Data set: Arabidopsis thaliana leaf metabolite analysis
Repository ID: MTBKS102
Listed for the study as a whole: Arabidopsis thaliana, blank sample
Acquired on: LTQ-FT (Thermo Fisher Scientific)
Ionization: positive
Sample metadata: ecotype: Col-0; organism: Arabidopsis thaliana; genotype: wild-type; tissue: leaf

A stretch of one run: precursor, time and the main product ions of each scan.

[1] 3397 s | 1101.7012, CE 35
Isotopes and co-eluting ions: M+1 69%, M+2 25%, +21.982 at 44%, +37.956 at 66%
339.1831 4
485.2734 14
486.2178 8
504.3198 4
607.3347 9
632.3219 4
647.2626 23
648.2722 5
665.2208 100
666.3506 13
745.3217 4
834.3451 4
891.4728 4
892.3531 14
1043.3508 39
1044.4045 4
1083.5867 26
1084.6772 8

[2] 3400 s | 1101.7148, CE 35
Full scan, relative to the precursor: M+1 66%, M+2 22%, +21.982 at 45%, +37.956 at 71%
339.2524 4
485.2688 13
486.2249 10
504.2161 4
536.1804 3
607.2540 10
632.2090 4
647.2525 24
648.3442 5
665.2903 100
666.2683 17
834.2689 6
891.5084 6
892.4067 14
1043.3805 37
1044.4282 5
1083.5945 26
1084.6041 10

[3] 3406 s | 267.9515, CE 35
166.1816 10
167.1018 6
168.0389 7
169.1812 3
176.0535 7
202.0228 21
203.0845 9
204.0171 39
205.1230 4
212.1043 4
224.9543 4
237.9653 3
239.1476 13
239.9426 100
241.0879 10

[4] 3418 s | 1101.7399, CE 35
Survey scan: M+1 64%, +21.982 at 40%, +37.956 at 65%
339.1983 7
485.4062 19
486.2856 9
504.3937 6
514.3315 8
536.4209 5
607.1935 9
647.1609 24
648.1787 7
665.2324 100
666.3820 32
745.5123 7
891.3662 8
892.5012 9
1043.3480 35
1044.5472 19
1083.4449 21
1084.6619 17
